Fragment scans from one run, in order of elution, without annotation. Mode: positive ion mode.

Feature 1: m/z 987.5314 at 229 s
{987.5294:999, 214.1519:783, 242.1464:744, 405.2076:438, 197.1261:266, 862.4618:250, 169.1309:223, 426.2273:204, 785.4263:204, 784.9290:202, 866.4581:196, 387.1967:192, 136.0736:191, 866.9601:173, 415.2495:165, 978.5257:153, 298.1717:150, 830.4270:139, 863.4673:137, 448.2225:134, 280.1606:133, 978.0220:120, 729.3935:114, 584.2999:105, 979.0268:105, 406.2091:101, 243.1499:98, 224.1364:96, 360.1870:94, 666.3459:93, 252.1049:92, 215.1555:83, 408.2169:82, 867.4630:80, 196.1419:77, 785.9323:76}

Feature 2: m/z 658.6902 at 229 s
{214.1519:999, 183.1466:661, 197.1265:584, 242.1466:568, 169.1311:544, 280.1612:495, 448.2238:457, 136.0735:454, 252.1056:452, 405.2082:451, 205.1152:379, 110.0696:321, 387.1964:312, 211.1414:294, 426.2263:289, 282.1768:284, 298.1734:272, 334.1809:252, 519.2579:245, 196.1421:245, 601.3246:245, 365.2014:230, 230.1102:230, 502.2562:209, 379.1654:201, 224.1358:187, 212.1018:178, 101.0698:166, 342.6855:155, 261.1175:151, 449.2271:134, 443.2208:130, 406.2102:129, 159.1111:125, 360.1873:124, 420.2283:121}

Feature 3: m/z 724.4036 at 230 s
{226.1153:999, 443.2916:754, 379.1916:698, 351.1975:565, 227.1012:507, 608.3672:504, 478.2609:476, 340.1833:379, 226.1523:338, 198.1212:316, 495.2867:278, 683.8611:256, 571.3073:247, 590.3532:244, 684.3634:243, 129.1011:213, 218.1464:211, 477.2722:208, 609.3671:205, 542.3553:200, 600.2597:194, 115.0849:190, 199.1052:185, 378.2073:178, 197.1250:176, 591.3511:169, 396.2168:163, 444.2967:162, 169.1302:161, 480.3083:157, 380.1925:150, 352.1959:148, 450.2640:141, 268.1636:141, 209.0887:134, 479.2635:123}

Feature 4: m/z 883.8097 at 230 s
{862.4641:999, 280.1617:990, 205.1155:925, 729.3930:919, 169.1315:892, 572.3214:809, 426.2273:797, 183.1470:782, 211.1415:779, 448.2226:732, 199.1780:726, 197.1253:697, 298.1728:675, 589.3098:669, 136.0737:631, 227.1717:611, 282.1768:606, 804.4224:600, 572.8203:596, 589.8131:591, 341.2164:574, 753.3978:571, 230.1109:526, 863.4644:514, 638.8470:484, 252.1057:461, 540.7860:457, 730.3969:445, 831.4825:444, 615.3503:428, 445.2578:405, 413.7265:397, 689.3732:396, 753.8983:396, 744.3883:396, 456.2691:395}

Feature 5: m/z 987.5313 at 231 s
{214.1521:999, 242.1468:879, 987.5296:873, 405.2077:521, 197.1255:315, 136.0738:315, 426.2275:301, 169.1307:290, 862.4659:282, 387.1955:248, 784.9318:231, 785.4311:208, 298.1700:205, 415.2472:165, 866.4562:162, 280.1615:159, 729.3943:157, 978.5255:157, 866.9590:153, 252.1062:145, 830.4263:145, 448.2213:139, 215.1556:137, 863.4695:137, 666.3491:131, 360.1869:120, 224.1361:115, 584.2996:112, 183.1464:108, 406.2088:108, 243.1508:107, 211.1423:106, 978.0214:106, 589.2902:94, 529.2917:92, 785.9309:92}

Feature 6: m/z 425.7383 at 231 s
{188.0680:999, 323.1670:372, 146.0580:354, 183.1463:327, 226.1156:311, 211.1417:257, 159.0895:222, 420.2190:123, 212.1391:106, 198.1220:105, 305.1570:101, 205.0947:100, 144.0790:88, 189.0714:86, 295.1730:85, 408.2567:79, 195.1100:77, 325.2180:67, 308.1927:63, 115.0851:57, 132.0799:54, 324.1708:51, 126.0536:46, 167.1156:46, 101.0691:42, 209.0888:41, 170.0581:38, 98.0595:38, 118.0628:35, 227.1173:32, 184.1492:32, 147.0618:30}

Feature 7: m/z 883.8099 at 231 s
{280.1625:999, 831.4821:969, 205.1158:922, 572.3178:889, 197.1246:823, 862.4613:799, 169.1306:787, 183.1464:754, 282.1776:727, 729.3942:697, 572.8217:666, 448.2250:590, 211.1408:568, 341.2148:551, 589.3157:547, 519.2589:503, 199.1786:477, 804.4261:471, 227.1717:452, 298.1743:448, 136.0745:447, 252.1058:445, 464.2202:426, 230.1123:413, 753.3989:412, 445.2594:409, 541.2822:392, 832.4879:387, 379.1666:386, 365.2015:368, 589.8168:350, 415.2477:346, 526.7916:344, 666.3438:344, 691.3369:330, 863.4764:327}

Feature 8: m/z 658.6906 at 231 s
{214.1519:999, 169.1306:642, 252.1046:598, 136.0732:538, 242.1471:524, 205.1152:492, 405.2065:488, 183.1461:482, 387.1984:471, 197.1258:462, 280.1631:413, 448.2253:400, 282.1758:378, 110.0702:366, 211.1412:248, 379.1688:244, 298.1751:243, 502.2540:242, 230.1096:232, 196.1418:227, 519.2618:225, 426.2291:222, 101.0695:215, 334.1836:213, 224.1382:196, 601.3265:181, 159.1123:176, 342.6851:171, 315.1982:168, 365.2053:163, 308.1823:156, 325.1848:142, 584.3041:140, 265.1283:132, 379.2336:131, 545.2708:131}

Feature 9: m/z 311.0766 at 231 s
{156.0746:999, 108.0431:375, 156.0092:259, 311.0762:159, 245.0998:147, 173.0560:142, 154.0590:137, 218.0204:102, 230.0768:82, 92.0494:80, 157.0777:74, 155.0660:70, 141.0514:59, 127.0493:34, 157.0454:33, 109.0462:33}

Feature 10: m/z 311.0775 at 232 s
{156.0752:999, 108.0435:342, 156.0097:278, 173.0566:159, 311.0775:154, 154.0595:146, 245.0999:127, 218.0215:95, 92.0491:87, 157.0781:77, 230.0772:76, 141.0514:61, 155.0684:47, 127.0494:39, 157.0467:35}

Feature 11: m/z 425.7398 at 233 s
{188.0684:999, 323.1671:426, 183.1470:331, 226.1156:315, 146.0584:314, 211.1419:258, 159.0903:202, 420.2200:132, 189.0713:117, 212.1391:117, 195.1118:95, 205.0940:94, 198.1215:91, 305.1562:89, 325.2196:80, 144.0804:79, 324.1709:75, 408.2552:73, 295.1725:69, 126.0538:67, 308.1931:67, 115.0851:55, 170.0584:55, 130.0649:50, 132.0795:44, 118.0633:42, 209.0897:42, 101.0692:36, 184.1504:32, 167.1148:32, 339.2007:30, 86.0971:30}

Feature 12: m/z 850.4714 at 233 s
{850.4697:999, 737.3885:663, 436.2497:526, 211.1421:454, 415.2283:433, 323.1675:321, 183.1470:295, 738.3921:261, 640.3353:235, 408.2561:149, 437.2546:132, 646.3836:125, 226.1160:119, 416.2317:98, 533.3013:92, 739.3919:84, 318.1785:73, 641.3403:72, 212.1416:67, 325.2213:66, 308.1941:53, 324.1701:53, 205.0950:43, 647.3859:42, 409.2618:38, 505.3074:38, 534.3071:38, 295.1745:37, 305.1596:34, 198.1205:34, 618.3873:27, 184.1512:27, 833.4568:24, 543.2888:24, 832.4528:24, 195.1111:23}

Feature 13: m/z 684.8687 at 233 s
{156.0753:999, 352.1942:883, 423.2305:489, 633.3639:461, 136.0743:458, 169.1313:452, 226.1150:414, 110.0694:305, 227.1004:294, 485.2309:292, 280.1616:284, 183.1467:275, 634.3689:264, 608.3690:259, 197.1274:247, 228.1304:234, 353.1964:222, 243.1047:216, 379.1932:213, 340.1814:213, 351.1984:212, 199.1057:207, 230.1105:205, 282.1802:204, 372.1519:186, 317.1862:181, 211.1419:178, 183.1100:176, 478.2719:169, 356.1900:163, 268.1618:160, 255.1403:155, 464.2171:154, 298.1722:141, 590.3577:141, 243.1322:131}

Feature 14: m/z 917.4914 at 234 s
{226.1168:999, 379.1943:927, 478.2619:868, 351.2002:848, 917.4910:556, 911.4840:393, 227.1016:370, 608.3721:367, 591.3465:313, 786.4792:308, 340.1849:292, 495.2892:282, 911.8185:280, 283.1264:267, 450.2685:238, 804.4905:233, 911.1531:228, 198.1226:224, 380.1986:205, 452.2115:200, 740.4233:200, 136.0754:198, 479.2678:198, 169.1323:196, 378.2104:193, 477.2782:193, 590.3624:190, 912.1526:177, 197.1274:170, 396.2222:158, 143.1172:155, 787.4810:154, 297.1539:154, 352.2043:149, 422.2347:140, 268.1631:135}

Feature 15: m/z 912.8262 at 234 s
{352.1958:999, 156.0758:857, 633.3674:804, 379.1946:788, 226.1168:593, 228.1333:570, 351.2031:570, 478.2611:503, 485.2326:454, 423.2316:383, 353.1958:353, 634.3708:344, 169.1324:334, 197.1282:331, 356.1914:331, 227.1008:323, 258.1060:295, 598.3145:275, 529.7977:270, 183.1115:260, 608.3683:260, 911.1501:256, 862.4755:254, 839.9440:250, 110.0701:248, 468.2069:243, 372.1514:242, 371.1905:239, 198.1229:236, 230.1121:214, 786.4776:211, 581.2855:207, 839.4382:197, 204.0841:193, 701.3693:182, 758.4067:180}

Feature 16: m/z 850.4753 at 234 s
{850.4737:999, 737.3899:705, 436.2510:595, 211.1431:530, 415.2305:459, 323.1693:386, 183.1470:326, 738.3953:298, 640.3396:206, 226.1172:191, 408.2587:145, 437.2552:123, 533.3024:113, 646.3860:112, 416.2338:108, 212.1441:84, 325.2187:81, 318.1785:78, 641.3394:74, 324.1723:72, 739.3968:60, 308.1949:59, 205.0948:56, 295.1747:46, 647.3948:40, 505.3161:37, 534.3047:37, 184.1519:35, 198.1211:35, 618.3936:32, 409.2603:31, 525.2784:31, 126.0536:29, 195.1127:26, 188.0697:26, 339.2030:25}

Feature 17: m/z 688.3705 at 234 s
{227.1006:999, 226.1167:835, 351.1980:605, 608.3718:571, 340.1820:544, 379.1960:504, 136.0751:501, 478.2619:492, 590.3569:420, 198.1245:352, 199.1053:341, 352.2026:324, 477.2757:309, 169.1321:290, 495.2867:284, 283.1282:281, 591.3567:274, 115.0857:267, 129.1021:263, 226.1563:255, 600.2672:249, 268.1671:221, 143.1168:208, 367.2309:203, 396.2270:183, 609.3759:183, 378.2085:165, 450.2673:161, 297.1542:155, 156.0777:151, 197.1273:150, 423.2288:147, 208.1114:145, 280.1278:137, 471.2213:134, 380.1984:131}

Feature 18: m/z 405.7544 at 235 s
{169.1322:999, 197.1282:621, 325.1863:588, 396.2188:349, 143.1166:273, 155.0800:235, 200.1005:220, 228.1307:210, 101.0723:190, 172.1055:187, 198.1322:154, 86.0950:152, 170.1339:149, 326.1851:117, 214.1559:110, 169.0959:107, 250.1527:107, 313.1870:100, 171.1145:99, 154.0987:97, 245.1881:86, 327.1735:85, 299.1697:84, 157.1350:78, 367.2337:78, 132.0990:73, 297.1857:64, 195.1519:60, 295.1746:60, 268.1639:58, 173.1091:58, 296.1544:57, 368.2197:56, 254.1506:55, 201.1382:54, 328.1352:53}

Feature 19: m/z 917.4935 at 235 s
{226.1184:999, 379.1967:983, 478.2646:848, 351.2019:823, 917.4906:647, 227.1026:627, 608.3727:421, 198.1231:363, 479.2669:359, 340.1853:354, 786.4832:296, 226.1540:293, 911.8150:291, 911.4910:287, 591.3533:283, 450.2710:283, 804.4923:281, 590.3583:271, 477.2816:265, 495.2895:263, 169.1327:262, 378.2110:240, 911.1545:227, 143.1170:223, 283.1282:222, 740.4283:221, 115.0865:213, 352.2031:210, 136.0744:205, 197.1274:198, 380.2012:198, 422.2352:194, 787.4884:193, 592.3527:187, 396.2256:178, 280.1298:166}

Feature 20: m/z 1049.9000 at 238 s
{243.1089:999, 372.1503:800, 598.3135:620, 862.4775:556, 426.2335:514, 783.9092:485, 485.2312:444, 298.1750:433, 785.9502:421, 572.8290:416, 711.4105:414, 864.4802:413, 136.0756:370, 996.5129:367, 427.2332:363, 169.1318:360, 230.1116:355, 1045.5769:340, 729.4006:330, 373.1530:327, 197.1289:316, 573.3309:308, 211.1414:307, 486.2370:295, 863.4840:291, 784.9379:288, 785.4373:286, 280.1698:282, 712.4005:282, 997.0239:280, 783.4182:271, 464.2236:270, 252.1072:269, 408.2225:265, 1046.5746:263, 701.8766:250}

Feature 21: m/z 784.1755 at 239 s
{243.1097:999, 372.1521:900, 280.1653:670, 205.1179:634, 183.1495:550, 485.2340:531, 729.4047:510, 448.2321:489, 226.0827:480, 211.1443:469, 136.0759:464, 252.1089:421, 169.1334:417, 298.1761:380, 644.8365:377, 365.2056:369, 197.1289:341, 282.1819:323, 701.3796:318, 598.3185:317, 132.0771:308, 426.2350:305, 519.2658:286, 645.3340:270, 701.8785:261, 230.1135:256, 110.0716:246, 355.1259:244, 334.1871:230, 572.3265:229, 379.1742:223, 691.3530:209, 730.4081:208, 464.2259:205, 413.7316:196, 740.3726:196}

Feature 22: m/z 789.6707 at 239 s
{243.1096:999, 372.1514:739, 226.0819:529, 183.1491:420, 110.0717:343, 355.1254:299, 485.2340:298, 132.0775:297, 280.1664:260, 169.1337:255, 205.1181:246, 211.1436:240, 209.0556:235, 252.1115:210, 136.0768:193, 448.2301:188, 197.1283:179, 729.4062:176, 282.1818:173, 199.1806:173, 298.1776:173, 230.1141:150, 338.0994:144, 212.1034:142, 227.1772:142, 468.2126:132, 415.2549:131, 296.0884:127, 464.2236:125, 266.1258:115, 365.2077:112, 691.3518:110, 598.3186:105, 337.1155:103, 740.3709:103, 577.3104:101}

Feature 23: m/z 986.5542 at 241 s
{986.5496:999, 379.1984:772, 478.2663:762, 351.2028:616, 608.3772:462, 244.1661:422, 495.2935:329, 226.1193:319, 977.5519:233, 591.3545:228, 450.2677:214, 336.1558:208, 609.3768:179, 479.2716:171, 978.0450:170, 297.1567:169, 590.3668:168, 378.2127:155, 977.0453:151, 477.2795:147, 380.2026:143, 396.2227:135, 452.2138:111, 600.2713:108, 804.4996:106, 227.1050:101, 340.1844:101, 496.2946:100, 198.1250:96, 592.3551:94, 143.1179:93, 480.3155:91, 252.1359:89, 825.3819:86, 699.3336:85, 367.2374:84}

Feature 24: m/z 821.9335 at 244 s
{228.1340:999, 110.0717:652, 183.1121:628, 485.2338:582, 243.1095:531, 356.1931:531, 468.2105:525, 211.1078:509, 183.1497:454, 258.1098:451, 205.1179:407, 211.1445:389, 372.1537:387, 415.2557:374, 227.1752:317, 252.1095:303, 448.2318:281, 339.1663:276, 355.1238:268, 200.1397:268, 230.1125:264, 423.1894:261, 280.1670:244, 197.1286:232, 169.1361:231, 783.0648:228, 199.1799:223, 581.2969:211, 486.2390:211, 298.1778:202, 371.1929:195, 598.3203:192, 226.0819:189, 101.0728:184, 215.1414:184, 729.3995:182}

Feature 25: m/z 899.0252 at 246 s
{899.0211:999, 226.1551:567, 211.1440:478, 183.1477:412, 436.2520:382, 323.1709:309, 226.1177:269, 663.4156:242, 438.3047:232, 784.4459:232, 841.9820:217, 784.9457:217, 841.4924:210, 842.4852:185, 325.2222:168, 840.9921:163, 778.4822:139, 664.4174:132, 727.9032:130, 785.4443:118, 451.2689:101, 842.9831:100, 408.2560:96, 369.2534:92, 184.1505:91, 728.4059:84, 646.3882:76, 439.3064:75, 397.2186:73, 129.1012:72, 212.1407:67, 308.1951:67, 553.3643:67, 832.4755:65, 84.0823:62, 437.2611:59}

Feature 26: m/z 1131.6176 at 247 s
{372.1860:999, 226.1183:487, 211.1436:366, 436.2558:348, 582.3245:270, 1114.2643:262, 183.1491:253, 1113.5897:251, 1113.9226:234, 1018.5699:212, 323.1711:197, 1075.6053:177, 1019.5753:146, 373.1865:142, 1113.2615:131, 1075.1035:122, 862.4750:114, 1076.1064:111, 804.4305:104, 832.4718:103, 437.2602:101, 1114.6179:95, 320.1640:89, 448.2249:86, 583.3304:85, 355.1612:80, 275.1342:80, 1076.6019:80, 168.0649:77, 325.2221:76, 1026.5929:76, 747.3857:72, 905.4700:66, 747.8852:66, 374.1921:64, 533.3077:64}

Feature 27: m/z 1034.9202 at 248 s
{1034.9172:999, 211.1432:372, 183.1481:351, 436.2530:263, 997.2249:224, 226.1181:208, 997.5576:203, 323.1691:179, 226.1536:172, 660.3423:137, 606.3265:129, 996.8898:125, 997.8927:104, 606.8273:87, 408.2578:84, 784.4471:76, 784.9490:75, 727.9066:74, 663.4149:73, 325.2212:70, 728.4100:66, 438.3041:62, 437.2556:60, 565.3107:52, 905.4814:52, 198.1230:52, 308.1950:51, 212.1455:49, 998.2289:46, 661.3425:45, 400.2288:45, 533.3065:45, 184.1507:44, 759.4105:43, 841.4911:42, 840.9878:40}

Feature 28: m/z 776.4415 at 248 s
{660.3419:999, 226.1176:579, 354.1755:328, 661.3455:326, 759.4080:297, 383.2017:238, 211.1435:215, 400.2283:212, 183.1483:180, 323.1701:166, 436.2520:149, 226.1535:141, 198.1232:140, 760.4138:129, 243.1441:116, 648.4411:106, 453.2420:87, 330.6740:86, 662.3481:86, 175.1187:85, 115.0868:85, 606.3260:79, 355.1791:78, 233.1283:77, 227.1209:70, 663.4104:68, 337.1496:65, 384.2023:64, 563.2898:64, 533.3028:63, 325.2206:62, 606.8251:61, 437.2573:57, 261.1230:55, 408.2581:52, 340.1977:51}

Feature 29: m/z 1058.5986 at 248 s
{1058.5967:999, 997.2216:467, 997.5594:418, 211.1430:322, 323.1706:311, 183.1480:307, 226.1173:261, 436.2539:249, 226.1536:243, 996.8871:241, 997.8939:216, 1020.9003:170, 1021.2355:136, 731.3760:130, 998.2242:123, 784.4475:111, 784.9509:109, 1021.5739:104, 1020.5698:93, 905.4829:90, 727.9043:87, 641.8445:85, 663.4102:83, 660.3408:80, 728.4099:76, 408.2589:75, 325.2225:73, 785.4492:66, 642.3395:64, 438.3053:62, 198.1230:58, 212.1435:57, 906.4838:54, 732.3896:54, 988.5483:54, 437.2540:53}

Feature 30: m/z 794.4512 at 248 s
{731.3786:999, 226.1179:773, 354.1762:500, 660.3411:470, 732.3796:406, 211.1433:227, 183.1485:224, 243.1435:222, 323.1684:220, 471.2658:219, 454.2407:212, 226.1541:196, 198.1224:192, 661.3444:169, 453.2414:165, 759.4102:160, 233.1270:152, 355.1779:146, 648.4382:132, 436.2519:130, 383.2045:128, 115.0858:121, 400.2285:114, 227.1198:106, 733.3849:95, 337.1475:88, 472.2669:83, 261.1213:82, 533.3037:82, 760.4122:76, 366.1902:75, 663.4110:75, 784.9459:72, 552.3087:70, 200.1385:70, 784.4456:69}

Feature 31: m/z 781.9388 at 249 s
{226.1174:999, 660.3425:914, 211.1429:558, 183.1480:524, 661.3452:336, 323.1696:300, 354.1759:300, 759.4122:290, 226.1537:259, 436.2526:237, 198.1236:236, 383.2010:229, 115.0856:215, 400.2282:202, 760.4166:144, 662.3502:136, 227.1204:131, 243.1447:129, 753.6564:122, 453.2459:113, 753.9149:101, 325.2250:101, 606.3228:99, 606.8307:98, 466.2427:97, 159.0908:96, 355.1767:96, 565.3112:96, 175.1176:92, 324.1731:91, 563.2949:89, 533.3036:89, 233.1281:85, 129.1017:78, 305.1618:74, 663.4088:74}

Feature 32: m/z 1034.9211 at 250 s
{1034.9186:999, 183.1488:397, 211.1435:391, 436.2547:302, 323.1689:214, 226.1545:213, 226.1194:206, 997.2250:190, 997.5596:188, 660.3456:147, 606.3299:135, 997.8940:101, 996.8923:95, 727.9039:86, 663.4135:80, 408.2577:78, 212.1453:78, 784.9512:77, 437.2567:77, 905.4861:71, 438.3070:67, 325.2235:65, 728.4069:64, 308.1973:62, 533.3068:59, 606.8287:57, 784.4531:56, 965.2073:56, 400.2281:56, 198.1235:55, 840.9828:54, 998.2237:54, 466.2412:53, 646.3884:52, 1018.5662:51, 841.4957:50}

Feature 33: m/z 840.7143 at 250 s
{280.1634:999, 183.1485:715, 199.1789:715, 205.1176:710, 448.2274:552, 729.4007:542, 211.1439:517, 227.1756:504, 169.1329:503, 252.1087:474, 598.3184:469, 572.3243:438, 365.2036:427, 282.1797:396, 136.0749:391, 298.1747:389, 243.1083:385, 372.1511:375, 230.1119:370, 197.1278:347, 485.2331:332, 711.4016:324, 519.2645:303, 814.4574:302, 814.9611:286, 334.1866:269, 464.2227:264, 426.2343:259, 379.1700:257, 110.0710:256, 691.3486:249, 740.3689:244, 757.9149:244, 341.2156:228, 615.3555:225, 456.2731:225}

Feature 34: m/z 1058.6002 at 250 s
{1058.5945:999, 211.1418:495, 997.5602:410, 183.1498:388, 226.1524:382, 226.1168:363, 436.2506:354, 996.8906:298, 323.1712:286, 997.2243:278, 1020.8972:276, 731.3799:227, 997.8900:223, 1021.2466:202, 325.2219:160, 1021.5696:140, 660.3364:135, 905.4825:119, 784.9515:114, 1020.5786:112, 988.8884:111, 784.4468:102, 324.1726:91, 830.4468:91, 408.2609:90, 663.4137:90, 998.2354:90, 646.3818:87, 212.1441:85, 664.4210:83, 873.5479:83, 552.3091:82, 198.1209:79, 533.3134:78, 641.8511:76, 642.3489:73}

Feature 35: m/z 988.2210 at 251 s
{352.1985:999, 227.1754:766, 199.1810:714, 156.0768:545, 633.3691:476, 988.2241:352, 634.3736:251, 353.1990:242, 423.2346:236, 340.2621:224, 711.3961:221, 530.3041:170, 529.8004:157, 356.1960:151, 485.2379:151, 243.1098:146, 282.1818:144, 871.4964:144, 86.0964:143, 871.0043:142, 611.3375:132, 169.1347:126, 598.3286:125, 454.2995:123, 372.1476:121, 245.1570:118, 814.9543:116, 578.2641:115, 183.1463:112, 957.5020:110, 211.1438:109, 341.2145:108, 228.1776:106, 899.4846:106, 956.4926:105, 957.0040:103}

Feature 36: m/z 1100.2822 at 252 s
{336.1549:999, 337.1595:203, 261.1237:194, 233.1270:190, 239.1001:158, 226.1219:100, 211.1470:99, 183.1503:98, 546.2910:92, 473.2399:83, 245.1321:73, 410.2340:67, 268.1662:61, 344.1970:56, 338.1603:54, 282.1805:51, 136.0772:51, 168.0703:45, 449.2391:44, 234.1337:43, 367.2362:41, 138.0546:39, 474.2416:38, 570.2907:37, 566.3307:35, 169.0943:35, 209.0889:35, 229.1198:34, 453.2427:33, 801.9677:32, 382.1359:31, 776.4613:31, 826.4721:31, 890.4081:31, 226.1626:30}

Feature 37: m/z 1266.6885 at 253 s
{1194.6659:999, 1194.3278:978, 307.2024:787, 1194.9961:761, 1143.6506:660, 335.1989:647, 317.1872:588, 277.1929:518, 785.4446:507, 1195.3271:431, 305.1858:414, 1193.9924:385, 1184.6576:382, 784.9382:336, 862.4804:330, 1144.6581:330, 1260.3507:305, 426.2368:305, 418.2729:283, 1184.9841:283, 196.1329:274, 572.3273:270, 1254.6915:259, 785.9446:255, 1188.6539:251, 298.1761:247, 1260.6975:246, 1195.6654:244, 448.2773:228, 211.1443:224, 1045.5972:221, 194.1199:219, 1145.6510:216, 1266.6915:212, 666.3585:211, 318.1918:209}

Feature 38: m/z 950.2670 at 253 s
{280.1657:999, 317.1866:782, 205.1193:781, 307.2043:719, 572.3325:696, 183.1494:627, 298.1781:599, 572.8320:583, 426.2352:559, 335.1999:558, 862.4775:555, 136.0775:554, 729.4034:550, 230.1146:505, 169.1345:502, 211.1450:475, 197.1289:461, 365.2101:444, 252.1093:428, 933.5170:417, 282.1822:410, 448.2352:408, 863.4789:399, 443.2271:375, 305.1873:335, 277.1943:324, 413.7396:300, 691.3542:297, 926.0140:291, 519.2684:286, 819.4268:278, 456.2762:269, 658.3705:268, 427.2419:265, 448.2823:264, 226.1207:262}

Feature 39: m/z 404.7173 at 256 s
{120.0819:999, 268.1316:656, 157.0985:342, 185.0927:291, 181.0977:236, 286.1416:219, 166.0874:142, 250.1165:121, 224.1044:121, 171.1145:106, 217.1339:92, 269.1347:89, 121.0844:73, 182.1006:71, 167.0850:70, 199.1092:64, 259.1441:60, 241.1224:59, 365.1831:59, 103.0536:57, 187.1420:54, 294.1830:51, 312.1918:50, 242.1144:47, 240.1331:42, 287.1327:40, 371.2338:40, 131.0517:37, 381.2191:37, 186.1181:36, 169.1323:36, 353.2220:36, 199.0707:35, 251.1251:35, 266.1874:33, 221.0955:32}

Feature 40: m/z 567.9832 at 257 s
{226.1553:999, 268.1296:741, 120.0813:620, 286.1430:519, 226.1206:436, 458.2996:390, 339.2398:383, 187.1453:366, 129.1020:348, 217.1361:319, 507.2249:287, 245.1280:250, 185.0921:235, 183.1509:189, 198.1254:166, 157.0963:164, 211.1441:160, 181.0990:159, 323.1715:156, 215.1405:149, 353.2216:142, 171.1147:132, 381.2138:131, 340.2467:125, 233.1509:123, 371.2292:116, 269.1298:115, 398.7468:114, 242.1168:108, 341.1493:106, 508.2229:105, 382.2133:104, 263.1026:103, 388.1811:102, 195.1140:98, 277.1681:98}

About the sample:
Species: Homo sapiens
Instrument: maXis
Study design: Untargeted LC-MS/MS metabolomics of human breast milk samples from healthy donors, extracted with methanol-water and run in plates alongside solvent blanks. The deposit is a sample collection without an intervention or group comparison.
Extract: methanol-water (4:1)
Method: positive ESI, C18 RP-UPLC, maXis Impact, 10 uL injection
Material: breast milk
Clinical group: healthy
Tags: breast milk, GNPS, SEED CMI
Repository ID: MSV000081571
